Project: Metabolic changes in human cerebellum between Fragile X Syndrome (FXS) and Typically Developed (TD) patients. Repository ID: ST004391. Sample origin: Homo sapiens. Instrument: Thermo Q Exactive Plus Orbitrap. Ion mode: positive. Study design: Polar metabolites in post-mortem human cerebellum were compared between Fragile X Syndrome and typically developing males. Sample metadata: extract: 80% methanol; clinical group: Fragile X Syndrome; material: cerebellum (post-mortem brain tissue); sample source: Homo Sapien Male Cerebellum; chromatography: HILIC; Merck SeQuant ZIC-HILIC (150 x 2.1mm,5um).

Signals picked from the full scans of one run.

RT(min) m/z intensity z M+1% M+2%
12.81 211.169 2.5e4 - - -
12.81 199.170 2.5e4 - - -
12.81 87.045 2.4e4 - - -
12.81 226.180 2.1e4 - - -
12.81 239.128 2.1e4 - - -
12.84 105.074 2.2e4 - - -
12.86 97.040 3.1e4 - - -
12.86 533.388 2.8e4 - - -
12.86 126.078 2.5e4 - - -
12.86 164.092 2.3e4 - - -
12.86 105.045 2.2e4 - - -
12.89 705.390 1.0e5 - - -
12.89 183.149 2.2e4 - - -
12.91 705.473 7.7e4 - - -
12.91 650.974 4.7e4 - - -
12.91 272.065 4.4e4 - - -
12.91 231.039 2.8e4 - - -
12.91 126.092 2.7e4 - - -
12.91 131.082 2.3e4 - - -
12.91 114.055 2.2e4 - - -
12.91 272.222 2.1e4 - - -
12.91 758.220 2.1e4 - - -
12.94 705.222 9.7e4 - - -
12.94 705.305 7.7e4 - - -
12.94 651.052 3.7e4 - - -
12.94 129.114 3.3e4 - - -
12.94 444.332 2.4e4 - - -
12.94 198.185 1.9e4 - - -
12.94 258.170 1.9e4 - - -
12.96 219.109 1.5e5 - - -
12.96 219.083 7.7e4 - - -
12.96 253.020 4.5e4 - - -
12.96 188.092 2.8e4 - - -
12.96 100.040 2.8e4 - - -
12.96 285.200 2.6e4 - - -
12.96 258.939 2.3e4 - - -
12.96 399.250 2.2e4 - - -
12.96 239.106 2.2e4 - - -
12.96 258.279 2.1e4 - - -
12.96 184.133 1.7e4 - - -
12.96 220.170 1.7e4 - - -
12.98 769.605 4.6e4 - - -
12.98 199.133 2.6e4 - - -
12.98 198.962 2.3e4 - - -
12.98 201.160 1.8e4 - - -
13.01 769.059 6.7e4 - - -
13.01 130.098 5.6e4 - - -
13.01 768.968 4.1e4 - - -
13.01 213.075 4.1e4 - - -
13.01 386.207 3.4e4 - - -
13.01 235.057 2.1e4 - - -
13.01 126.128 2.1e4 - - -
13.01 169.122 2.1e4 - - -
13.03 176.116 1.1e5 - - -
13.03 769.332 7.6e4 - - -
13.03 158.093 4.9e4 - - -
13.03 650.820 3.3e4 - - -
13.03 107.050 2.9e4 - - -
13.03 237.955 2.8e4 - - -
13.03 241.216 2.3e4 - - -
13.03 115.095 2.2e4 - - -
13.03 336.311 1.9e4 - - -
13.03 123.080 1.8e4 - - -
13.06 175.114 5.9e4 - - -
13.06 705.556 4.2e4 - - -
13.06 134.081 3.9e4 - - -
13.06 183.186 2.4e4 - - -
13.06 127.098 2.3e4 - - -
13.06 136.076 2.1e4 - - -
13.06 120.066 2.0e4 - - -
13.08 769.515 5.2e4 - - -
13.08 196.126 2.9e4 - - -
13.08 219.028 2.6e4 - - -
13.08 258.207 2.5e4 - - -
13.08 256.175 2.1e4 - - -
13.10 705.054 1.4e5 - - -
13.10 705.139 9.7e4 - - -
13.10 769.241 9.3e4 - - -
13.10 769.424 8.6e4 - - -
13.10 704.971 8.3e4 - - -
13.10 704.887 4.2e4 - - -
13.10 149.096 2.4e4 - - -
13.10 194.154 2.2e4 - - -
13.10 97.065 2.0e4 - - -
13.10 229.236 1.8e4 - - -
13.13 174.149 2.4e4 - - -
13.13 139.942 2.3e4 - - -
13.15 769.150 9.5e4 - - -
13.15 846.164 4.0e4 - - -
13.15 137.046 2.6e4 - - -
13.15 316.285 2.2e4 - - -
13.18 134.081 5.8e4 - - -
13.18 199.170 2.9e4 - - -
13.18 73.077 2.9e4 - - -
13.18 260.947 1.9e4 - - -
13.20 705.472 4.1e4 - - -
13.20 238.952 2.7e4 - - -
13.20 208.133 2.6e4 - - -
13.20 209.154 2.4e4 - - -
13.20 256.263 2.4e4 - - -
13.20 239.128 2.2e4 - - -
13.23 122.077 3.9e4 - - -
13.23 249.929 3.2e4 - - -
13.23 236.868 3.0e4 - - -
13.23 260.172 2.9e4 - - -
13.23 171.100 2.7e4 - - -
13.23 169.097 2.2e4 - - -
13.23 258.170 1.9e4 - - -
13.23 257.914 1.8e4 - - -
13.25 88.078 1.1e5 - - -
13.25 212.106 5.4e4 - - -
13.25 235.080 2.7e4 - - -
13.25 115.095 2.3e4 - - -
13.25 117.066 2.0e4 - - -
13.25 164.128 2.0e4 - - -
13.25 157.984 1.5e4 - - -
13.27 308.007 3.5e4 - - -
13.27 119.090 3.1e4 - - -
13.27 198.149 2.0e4 - - -
13.27 151.087 1.7e4 - - -
13.30 769.057 4.6e4 - - -
13.30 137.025 2.7e4 - - -
13.30 184.170 2.0e4 - - -
13.32 116.968 2.0e4 - - -
13.35 300.906 2.7e4 - - -
13.35 221.928 2.6e4 - - -
13.35 132.077 2.6e4 - - -
13.35 125.082 2.6e4 - - -
13.35 144.066 2.3e4 - - -
13.35 137.071 2.2e4 - - -
13.35 188.107 2.2e4 - - -
13.37 96.064 2.5e4 - - -
13.37 180.138 2.3e4 - - -
13.37 182.190 2.0e4 - - -
13.37 308.279 1.8e4 - - -
13.37 127.075 1.5e4 - - -
13.40 134.080 4.0e4 - - -
13.40 753.518 2.6e4 - - -
13.40 300.253 2.2e4 - - -
13.40 255.195 1.9e4 - - -
13.40 342.300 1.8e4 - - -
13.44 274.274 3.4e4 - - -
13.44 271.227 2.7e4 - - -
13.44 420.332 2.6e4 - - -
13.44 155.957 2.4e4 - - -
13.44 365.105 2.2e4 - - -
13.47 140.996 2.6e4 - - -
13.47 184.170 2.3e4 - - -
13.47 134.118 2.3e4 - - -
13.47 198.962 2.2e4 - - -
13.47 186.944 1.9e4 - - -
13.49 143.118 2.8e4 - - -
13.49 123.080 2.6e4 - - -
13.49 195.088 2.4e4 - - -
13.49 241.216 2.3e4 - - -
13.49 151.087 2.1e4 - - -
13.49 258.939 2.0e4 - - -
13.52 398.265 3.7e4 - - -
13.52 149.096 2.5e4 - - -
13.54 112.018 3.5e4 - - -
13.54 124.112 2.8e4 - - -
13.54 229.236 2.8e4 - - -
13.54 166.046 2.1e4 - - -
13.54 246.863 1.8e4 - - -
13.54 244.227 1.8e4 - - -
13.56 227.200 2.3e4 - - -
13.56 223.096 2.0e4 - - -
13.59 164.107 3.0e4 - - -
13.59 536.165 2.8e4 - - -
13.59 137.046 2.7e4 - - -
13.59 227.164 2.3e4 - - -
13.59 198.185 2.1e4 - - -
13.59 136.076 2.1e4 - - -
13.59 117.139 2.0e4 - - -
13.59 188.107 1.7e4 - - -
13.61 248.931 6.5e4 - - -
13.61 753.518 2.8e4 - - -
13.61 157.086 2.4e4 - - -
13.64 258.170 2.5e4 - - -
13.64 256.175 1.9e4 - - -
13.64 258.279 1.7e4 - - -
13.66 258.206 2.7e4 - - -
13.66 151.112 1.9e4 - - -
13.69 196.876 2.5e4 - - -
13.69 256.263 2.4e4 - - -
13.69 224.881 2.3e4 - - -
13.69 137.071 2.0e4 - - -
13.71 211.169 2.6e4 - - -
13.71 170.154 2.1e4 - - -
13.71 399.251 2.0e4 - - -
13.73 154.123 2.9e4 - - -
13.73 212.128 2.4e4 - - -
13.73 239.128 2.3e4 - - -
13.73 212.109 2.2e4 - - -
13.73 126.103 2.0e4 - - -
13.73 164.115 1.7e4 - - -
13.73 169.097 1.7e4 - - -
13.73 252.144 1.6e4 - - -
13.76 126.066 2.0e4 - - -
13.76 149.096 2.0e4 - - -
